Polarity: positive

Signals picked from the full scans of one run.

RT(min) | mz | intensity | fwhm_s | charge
1.45 | 257.942 | 1.3e1 | 3 | -
1.47 | 461.964 | 4.9e1 | 4 | -
1.48 | 405.984 | 6.6e1 | 3 | -
1.48 | 247.128 | 3.6e1 | 4 | -
1.48 | 202.947 | 1.0e1 | 4 | -
1.49 | 227.013 | 5.9e1 | 5 | -
1.49 | 125.021 | 5.7e1 | 3 | -
1.49 | 201.959 | 3.3e1 | 4 | -
1.49 | 452.977 | 3.1e1 | 4 | -
1.49 | 455.000 | 1.7e1 | 2 | -
1.50 | 193.033 | 3.5e1 | 3 | -
1.50 | 130.050 | 2.9e1 | 4 | -
1.50 | 544.127 | 2.4e1 | 4 | -
1.50 | 289.977 | 1.3e1 | 5 | -
1.51 | 175.023 | 7.2e1 | 4 | -
1.51 | 215.014 | 6.6e1 | 4 | -
1.51 | 673.166 | 2.5e1 | 3 | -
1.51 | 123.003 | 1.3e1 | 6 | -
1.51 | 114.072 | 1.0e1 | 3 | -
1.52 | 229.153 | 5.8e1 | 4 | -
1.53 | 263.952 | 4.3e1 | 5 | -
1.55 | 130.967 | 3.8e1 | 13 | -
1.55 | 113.963 | 3.6e1 | 11 | -
1.55 | 245.951 | 1.3e1 | 4 | -
1.60 | 130.049 | 3.6e1 | 5 | -
1.60 | 143.957 | 2.2e1 | 5 | -
1.60 | 201.959 | 1.8e1 | 5 | -
1.61 | 128.952 | 3.9e1 | 14 | -
1.62 | 228.965 | 3.9e1 | 5 | -
1.62 | 211.964 | 1.7e1 | 4 | -
1.64 | 381.086 | 1.0e1 | 5 | -
1.67 | 117.938 | 1.6e1 | 7 | -
1.67 | 107.952 | 1.0e1 | 4 | -
1.70 | 143.950 | 1.6e1 | 5 | -
1.71 | 166.059 | 3.5e1 | 8 | -
1.71 | 121.067 | 1.6e1 | 4 | -
1.73 | 124.048 | 3.2e1 | 6 | -
1.75 | 229.150 | 1.0e1 | 3 | -
1.77 | 141.959 | 6.2e1 | 20 | -
1.77 | 186.961 | 1.8e1 | 11 | -
1.77 | 139.010 | 1.7e1 | 5 | -
1.77 | 114.975 | 1.2e1 | 10 | -
1.78 | 145.931 | 1.9e1 | 7 | -
1.78 | 114.970 | 1.5e1 | 5 | -
1.78 | 163.097 | 1.3e1 | 7 | -
1.81 | 128.952 | 3.5e1 | 7 | -
1.81 | 190.074 | 1.2e1 | 5 | -
1.83 | 158.962 | 6.2e1 | 21 | -
1.83 | 113.033 | 7.0e1 | 4 | -
1.84 | 169.014 | 1.1e1 | 5 | -
1.85 | 113.963 | 3.5e1 | 7 | -
1.86 | 360.997 | 1.4e1 | 5 | -
1.87 | 229.154 | 5.5e1 | 7 | -
1.87 | 666.064 | 4.2e1 | 3 | -
1.87 | 667.085 | 1.8e1 | 4 | -
1.87 | 269.556 | 1.2e1 | 2 | -
1.88 | 538.122 | 3.7e1 | 4 | -
1.88 | 241.154 | 3.0e1 | 11 | -
1.88 | 245.058 | 2.3e1 | 4 | -
1.89 | 130.050 | 6.6e1 | 4 | -
1.89 | 166.058 | 5.4e1 | 3 | -
1.89 | 538.114 | 3.6e1 | 3 | -
1.89 | 298.563 | 3.5e1 | 5 | -
1.89 | 148.049 | 1.4e1 | 4 | -
1.89 | 217.954 | 4.2e1 | 4 | -
1.89 | 347.062 | 2.0e1 | 2 | -
1.92 | 170.043 | 3.8e1 | 3 | -
1.92 | 143.959 | 1.4e1 | 5 | -
1.93 | 114.965 | 1.4e1 | 3 | -
1.94 | 130.968 | 3.7e1 | 8 | -
1.96 | 778.290 | 1.2e1 | 3 | -
1.97 | 141.958 | 3.8e1 | 3 | -
2.00 | 143.953 | 1.1e1 | 3 | -
2.01 | 229.151 | 2.3e1 | 6 | -
2.02 | 233.148 | 3.3e1 | 2 | -
2.03 | 613.157 | 1.3e1 | 3 | -
2.04 | 116.070 | 2.5e1 | 5 | -
2.04 | 193.127 | 1.8e1 | 2 | -
2.05 | 133.106 | 7.1e1 | 4 | -
2.05 | 284.097 | 5.6e1 | 4 | -
2.10 | 145.935 | 1.7e1 | 8 | -
2.13 | 130.969 | 4.9e1 | 9 | -
2.16 | 113.964 | 4.8e1 | 23 | -
2.16 | 203.139 | 1.6e1 | 3 | -
2.16 | 132.105 | 2.3e1 | 3 | -
2.17 | 111.021 | 1.3e1 | 12 | -
2.19 | 114.078 | 1.6e1 | 4 | -
2.19 | 159.970 | 1.0e1 | 3 | -
2.21 | 568.131 | 2.0e1 | 4 | -
2.22 | 130.966 | 5.1e1 | 35 | -
2.22 | 117.939 | 1.6e1 | 5 | -
2.23 | 143.961 | 1.1e1 | 5 | -
2.27 | 203.139 | 5.1e1 | 3 | -
2.27 | 160.072 | 4.2e1 | 4 | -
2.27 | 239.101 | 1.1e1 | 4 | -
2.30 | 538.122 | 3.0e1 | 4 | -
2.31 | 117.931 | 1.8e1 | 3 | -
2.34 | 156.964 | 1.4e1 | 4 | -
2.38 | 157.997 | 1.1e1 | 6 | -
2.38 | 128.951 | 5.2e1 | 47 | -
2.38 | 143.959 | 1.3e1 | 5 | -
2.40 | 115.963 | 1.1e1 | 4 | -
2.43 | 141.955 | 4.1e1 | 3 | -
2.43 | 459.204 | 1.1e1 | 5 | -
2.44 | 130.969 | 5.3e1 | 10 | -
2.44 | 111.019 | 1.8e1 | 10 | -
2.46 | 187.057 | 1.8e1 | 3 | -
2.48 | 117.939 | 1.1e1 | 5 | -
2.50 | 114.970 | 1.8e1 | 4 | -
2.50 | 116.071 | 1.0e1 | 3 | -
2.52 | 111.983 | 1.4e1 | 5 | -
2.55 | 149.060 | 4.1e1 | 3 | -
2.55 | 168.088 | 1.0e1 | 4 | -
2.55 | 550.146 | 1.3e1 | 2 | -
2.56 | 107.050 | 2.0e1 | 5 | -
2.59 | 137.061 | 2.9e1 | 2 | -
2.60 | 344.086 | 2.4e1 | 2 | -
2.60 | 111.019 | 1.5e1 | 7 | -
2.64 | 317.178 | 1.3e1 | 5 | -
2.64 | 111.981 | 1.3e1 | 8 | -
2.65 | 384.106 | 5.8e1 | 2 | -
2.65 | 404.156 | 3.5e1 | 2 | -
2.66 | 369.997 | 3.5e1 | 2 | -
2.66 | 158.000 | 1.2e1 | 4 | -
2.66 | 145.934 | 1.6e1 | 7 | -
2.67 | 261.044 | 2.1e1 | 2 | -
2.68 | 117.940 | 1.0e1 | 5 | -
2.69 | 186.954 | 3.1e1 | 8 | -
2.71 | 202.106 | 2.8e1 | 3 | -
2.72 | 308.091 | 7.1e1 | 5 | -
2.72 | 404.148 | 6.0e1 | 3 | -
2.74 | 281.150 | 1.8e1 | 3 | -
2.74 | 132.106 | 1.0e1 | 5 | -
2.77 | 158.080 | 1.4e1 | 6 | -
2.77 | 130.963 | 5.7e1 | 2 | -
2.78 | 404.145 | 5.6e1 | 3 | -
2.80 | 157.997 | 1.3e1 | 4 | -
2.83 | 111.986 | 1.4e1 | 12 | -
2.85 | 115.965 | 1.5e1 | 9 | -
2.88 | 141.958 | 4.7e1 | 28 | -
2.88 | 114.967 | 1.2e1 | 5 | -
2.88 | 159.962 | 1.2e1 | 5 | -
2.93 | 229.157 | 1.2e1 | 6 | -
2.93 | 112.017 | 1.2e1 | 5 | -
2.93 | 100.509 | 1.3e1 | 4 | -
2.94 | 135.098 | 1.6e1 | 4 | -
2.95 | 186.959 | 3.0e1 | 4 | -
2.98 | 130.965 | 5.7e1 | 19 | -
2.98 | 115.962 | 1.2e1 | 4 | -
2.99 | 117.932 | 1.2e1 | 4 | -
2.99 | 156.968 | 1.2e1 | 4 | -
3.02 | 111.017 | 2.6e1 | 7 | -
3.04 | 128.952 | 5.9e1 | 35 | -
3.04 | 239.153 | 1.1e1 | 3 | -
3.06 | 159.964 | 1.2e1 | 2 | -
3.07 | 115.968 | 1.2e1 | 12 | -
3.08 | 206.041 | 1.7e1 | 4 | -
3.12 | 229.154 | 3.7e1 | 9 | -
3.12 | 114.076 | 1.4e1 | 7 | -
3.14 | 111.017 | 2.9e1 | 7 | -
3.14 | 145.928 | 1.3e1 | 9 | -
3.17 | 128.954 | 5.1e1 | 3 | -
3.18 | 159.970 | 1.1e1 | 6 | -
3.20 | 192.064 | 3.2e1 | 3 | -
3.20 | 186.960 | 2.9e1 | 5 | -
3.20 | 159.090 | 1.3e1 | 3 | -
3.23 | 115.964 | 1.5e1 | 8 | -
3.24 | 295.166 | 2.2e1 | 2 | -
3.25 | 307.170 | 5.0e1 | 4 | -
3.30 | 141.959 | 4.6e1 | 11 | -
3.31 | 359.226 | 5.4e1 | 3 | -
3.31 | 100.509 | 1.2e1 | 10 | -
3.32 | 110.019 | 1.2e1 | 5 | -
3.34 | 441.106 | 1.1e1 | 3 | -
3.35 | 111.977 | 1.5e1 | 3 | -
3.37 | 145.933 | 1.6e1 | 3 | -
3.37 | 114.970 | 1.2e1 | 5 | -
3.38 | 130.968 | 5.1e1 | 8 | -
3.40 | 114.075 | 1.2e1 | 4 | -
3.41 | 110.018 | 1.3e1 | 5 | -
3.45 | 186.956 | 3.4e1 | 55 | -
3.47 | 787.225 | 3.3e1 | 3 | -
3.47 | 117.937 | 1.0e1 | 7 | -
3.48 | 113.966 | 4.3e1 | 3 | -
3.48 | 111.986 | 1.4e1 | 4 | -
3.49 | 114.975 | 1.5e1 | 3 | -
3.50 | 158.002 | 1.2e1 | 11 | -
3.51 | 611.158 | 4.8e1 | 3 | -
3.51 | 583.150 | 1.2e1 | 3 | -
3.52 | 111.019 | 3.6e1 | 29 | -
3.53 | 110.016 | 1.1e1 | 3 | -
3.54 | 112.954 | 1.4e1 | 6 | -
3.56 | 347.134 | 7.0e1 | 2 | -
3.56 | 117.092 | 2.9e1 | 2 | -
3.56 | 163.094 | 2.4e1 | 4 | -
3.56 | 127.074 | 2.3e1 | 3 | -
3.56 | 342.176 | 2.2e1 | 2 | -
3.56 | 332.033 | 1.3e1 | 2 | -
3.56 | 743.194 | 1.2e1 | 3 | -
3.58 | 139.027 | 1.1e1 | 4 | -
3.58 | 100.511 | 1.0e1 | 6 | -
3.59 | 295.131 | 3.4e1 | 3 | -
3.59 | 157.999 | 1.2e1 | 6 | -
3.60 | 613.128 | 6.6e1 | 5 | -
3.61 | 563.141 | 7.0e1 | 4 | -
3.61 | 607.596 | 3.5e1 | 3 | -
3.61 | 693.076 | 1.3e1 | 3 | -
3.62 | 603.131 | 6.1e1 | 2 | -
3.64 | 438.187 | 6.5e1 | 7 | -
3.64 | 439.183 | 1.8e1 | 4 | -
3.64 | 112.014 | 1.5e1 | 3 | -
3.64 | 145.934 | 1.4e1 | 4 | -
3.64 | 115.964 | 1.4e1 | 12 | -
3.67 | 467.121 | 3.2e1 | 3 | -
3.67 | 171.995 | 1.0e1 | 2 | -
3.70 | 110.018 | 1.5e1 | 5 | -
3.72 | 186.957 | 3.3e1 | 13 | 1
3.73 | 437.194 | 2.2e1 | 5 | -
3.73 | 111.982 | 1.5e1 | 7 | -
3.74 | 141.957 | 4.4e1 | 26 | -
3.74 | 114.975 | 2.0e1 | 3 | -
3.75 | 111.017 | 3.0e1 | 4 | -
3.75 | 158.004 | 1.0e1 | 10 | -
3.79 | 128.952 | 5.1e1 | 18 | -
3.80 | 145.927 | 1.6e1 | 5 | -
3.81 | 597.146 | 3.6e1 | 3 | 1
3.81 | 614.133 | 2.9e1 | 3 | -
3.81 | 159.958 | 1.5e1 | 9 | -
3.83 | 207.064 | 1.2e1 | 4 | -
3.84 | 115.961 | 1.6e1 | 3 | -
3.85 | 431.263 | 1.0e1 | 3 | -
3.86 | 406.170 | 4.5e1 | 6 | -
3.86 | 564.149 | 2.7e1 | 6 | -
3.86 | 406.165 | 5.5e1 | 11 | -
3.86 | 1215.201 | 3.0e1 | 5 | -
3.86 | 636.067 | 1.7e1 | 4 | -
3.87 | 338.545 | 3.3e1 | 5 | -
3.88 | 110.017 | 1.2e1 | 4 | -
3.88 | 582.493 | 1.1e1 | 5 | -
3.88 | 302.197 | 1.0e1 | 3 | -
3.89 | 601.090 | 1.1e1 | 3 | -
3.91 | 114.971 | 1.1e1 | 5 | -
3.92 | 411.195 | 2.0e1 | 4 | -
3.92 | 169.977 | 1.1e1 | 6 | -
3.93 | 209.154 | 6.1e1 | 3 | -
3.93 | 609.141 | 5.4e1 | 3 | -
3.93 | 1275.220 | 4.6e1 | 2 | -
3.93 | 545.042 | 2.1e1 | 4 | -
3.93 | 649.104 | 1.8e1 | 3 | -
3.93 | 442.118 | 1.6e1 | 4 | -
3.94 | 667.074 | 3.7e1 | 5 | -
3.95 | 627.139 | 3.6e1 | 5 | -
3.96 | 787.210 | 2.2e1 | 2 | -
3.97 | 112.019 | 1.5e1 | 6 | -
3.98 | 727.207 | 1.5e1 | 5 | -
3.99 | 114.970 | 1.1e1 | 5 | -
3.99 | 117.935 | 1.1e1 | 3 | -
4.00 | 597.170 | 2.0e1 | 3 | -
4.01 | 186.958 | 3.6e1 | 18 | -
4.01 | 111.021 | 3.1e1 | 6 | -
4.01 | 115.963 | 1.7e1 | 5 | -
4.03 | 610.256 | 4.4e1 | 3 | -
4.03 | 653.314 | 2.9e1 | 4 | -
4.03 | 442.122 | 2.1e1 | 2 | -
4.04 | 452.225 | 2.4e1 | 5 | -
4.05 | 112.959 | 1.3e1 | 5 | -
4.05 | 171.995 | 1.1e1 | 5 | -
4.07 | 618.061 | 3.1e1 | 3 | -
4.07 | 665.071 | 1.9e1 | 5 | -
4.07 | 111.983 | 1.8e1 | 14 | -
4.09 | 731.048 | 3.9e1 | 2 | -
4.09 | 110.015 | 1.2e1 | 6 | -
4.10 | 434.013 | 5.3e1 | 3 | -
4.10 | 114.075 | 1.0e1 | 7 | -
4.11 | 141.960 | 3.6e1 | 11 | -
4.12 | 115.964 | 1.8e1 | 4 | -
4.13 | 197.115 | 1.0e1 | 5 | -
4.14 | 773.202 | 2.7e1 | 3 | -
4.16 | 618.059 | 7.2e1 | 4 | -
4.17 | 619.069 | 5.6e1 | 4 | -
4.17 | 664.074 | 4.9e1 | 4 | -
4.17 | 1151.292 | 3.1e1 | 2 | 1
4.18 | 664.066 | 5.7e1 | 3 | -
4.19 | 330.549 | 2.6e1 | 3 | -
4.19 | 588.122 | 2.5e1 | 5 | -
4.22 | 145.931 | 1.5e1 | 7 | -
4.22 | 158.003 | 1.3e1 | 5 | -
4.23 | 130.967 | 6.5e1 | 66 | -
4.24 | 236.933 | 1.3e1 | 4 | -
4.26 | 237.188 | 4.8e1 | 3 | -
4.26 | 100.509 | 1.2e1 | 5 | -
4.27 | 117.936 | 1.5e1 | 7 | -
4.29 | 738.064 | 1.5e1 | 3 | -
4.30 | 1245.251 | 3.2e1 | 3 | -
4.30 | 633.130 | 2.5e1 | 4 | -
4.30 | 566.154 | 1.6e1 | 5 | -
4.30 | 529.039 | 2.7e1 | 4 | -
4.30 | 598.421 | 1.9e1 | 5 | -
4.30 | 112.014 | 1.7e1 | 17 | -
4.30 | 110.018 | 1.4e1 | 5 | -
4.31 | 169.976 | 1.3e1 | 4 | -
4.31 | 593.148 | 1.2e1 | 7 | -
4.33 | 279.168 | 1.8e1 | 4 | -
4.34 | 338.085 | 5.9e1 | 3 | -
4.35 | 111.980 | 1.9e1 | 7 | -
4.35 | 110.015 | 1.8e1 | 4 | -
4.35 | 112.958 | 1.4e1 | 11 | -
4.35 | 186.959 | 3.9e1 | 5 | -
4.35 | 159.962 | 1.6e1 | 4 | -
4.36 | 113.964 | 6.6e1 | 126 | -
4.37 | 239.129 | 1.7e1 | 3 | -
4.39 | 115.967 | 1.2e1 | 3 | -
4.39 | 145.927 | 1.1e1 | 5 | -
4.40 | 779.177 | 4.6e1 | 3 | -
4.40 | 756.179 | 3.4e1 | 3 | -
4.40 | 664.067 | 2.7e1 | 6 | -
4.40 | 154.994 | 1.4e1 | 3 | -
4.40 | 147.046 | 1.4e1 | 3 | -
4.41 | 376.088 | 1.2e1 | 3 | -
4.41 | 771.187 | 1.8e1 | 5 | -
4.42 | 626.736 | 4.4e1 | 5 | -
4.42 | 1302.257 | 4.2e1 | 3 | -
4.42 | 1465.264 | 2.7e1 | 2 | -
4.43 | 819.190 | 5.3e1 | 3 | -
4.43 | 841.132 | 4.2e1 | 3 | 1
4.43 | 840.108 | 3.9e1 | 3 | -
4.43 | 648.163 | 3.5e1 | 4 | -
4.43 | 464.132 | 2.9e1 | 4 | -
4.44 | 724.095 | 1.3e1 | 3 | -
4.45 | 577.146 | 2.0e1 | 6 | -
4.45 | 785.195 | 1.4e1 | 2 | -
4.46 | 159.964 | 1.4e1 | 4 | -
4.46 | 579.171 | 2.7e1 | 7 | -
4.49 | 737.070 | 1.6e1 | 4 | -
4.50 | 611.159 | 2.0e1 | 5 | -
4.50 | 111.982 | 1.7e1 | 4 | -
4.50 | 117.933 | 1.1e1 | 6 | -
4.51 | 483.248 | 4.3e1 | 4 | -
4.51 | 374.225 | 2.2e1 | 4 | -
4.53 | 113.964 | 6.6e1 | 126 | -
4.53 | 716.148 | 2.2e1 | 2 | -
4.53 | 777.066 | 1.7e1 | 3 | -
4.54 | 186.957 | 4.3e1 | 2 | -
4.55 | 682.143 | 2.7e1 | 4 | -
4.55 | 114.970 | 1.6e1 | 22 | -
4.57 | 609.179 | 2.1e1 | 3 | -
4.58 | 171.993 | 1.1e1 | 4 | -
4.59 | 159.970 | 1.3e1 | 4 | -
4.59 | 756.299 | 1.0e1 | 4 | -
4.60 | 788.203 | 2.0e1 | 4 | -
4.61 | 141.958 | 4.8e1 | 18 | -
4.62 | 577.152 | 1.8e1 | 4 | -
4.63 | 128.952 | 6.4e1 | 46 | -
4.63 | 112.016 | 1.9e1 | 16 | -
4.63 | 117.937 | 1.2e1 | 3 | -
4.64 | 111.018 | 4.3e1 | 24 | -
4.64 | 157.997 | 1.4e1 | 8 | -
4.66 | 323.131 | 6.3e1 | 4 | -
4.67 | 593.140 | 5.6e1 | 4 | -
4.68 | 145.931 | 1.4e1 | 8 | -
4.68 | 169.974 | 1.3e1 | 8 | -
4.68 | 110.014 | 1.2e1 | 4 | -
4.68 | 787.191 | 6.0e1 | 4 | -
4.68 | 113.965 | 5.8e1 | 5 | -
4.68 | 577.141 | 2.1e1 | 7 | -
4.69 | 331.152 | 4.9e1 | 2 | -
4.69 | 100.506 | 1.3e1 | 20 | -
4.70 | 625.168 | 2.2e1 | 4 | -
4.72 | 186.958 | 4.1e1 | 11 | -
4.72 | 171.992 | 1.0e1 | 5 | -
4.74 | 159.968 | 2.2e1 | 3 | -
4.74 | 339.070 | 5.4e1 | 4 | -
4.74 | 111.981 | 1.7e1 | 6 | -
4.74 | 596.186 | 1.3e1 | 6 | -
4.75 | 141.960 | 4.6e1 | 18 | -
4.75 | 595.167 | 3.2e1 | 7 | -
4.75 | 115.965 | 1.5e1 | 23 | -
4.80 | 110.017 | 1.6e1 | 8 | -
4.80 | 159.963 | 1.6e1 | 6 | -
4.80 | 117.934 | 1.2e1 | 8 | -
4.82 | 169.983 | 1.2e1 | 4 | -
4.83 | 207.065 | 3.7e1 | 3 | -
4.83 | 112.960 | 2.0e1 | 7 | -
4.84 | 112.016 | 2.4e1 | 10 | -
4.84 | 115.962 | 1.4e1 | 5 | -
4.84 | 100.511 | 1.0e1 | 4 | -
4.85 | 854.126 | 5.7e1 | 4 | -
4.85 | 823.196 | 6.8e1 | 3 | -
4.85 | 177.053 | 5.9e1 | 5 | -
4.85 | 856.131 | 2.5e1 | 4 | -
4.85 | 195.063 | 2.0e1 | 2 | -
4.85 | 429.067 | 1.5e1 | 3 | -
4.85 | 157.997 | 1.3e1 | 5 | -
4.85 | 840.133 | 1.1e1 | 4 | -
4.86 | 816.217 | 1.0e1 | 3 | -
4.87 | 763.189 | 2.7e1 | 4 | -
4.88 | 797.656 | 2.3e1 | 4 | -
4.88 | 1625.375 | 1.9e1 | 3 | -
4.88 | 479.099 | 1.0e1 | 4 | -
4.88 | 681.079 | 1.0e1 | 3 | -
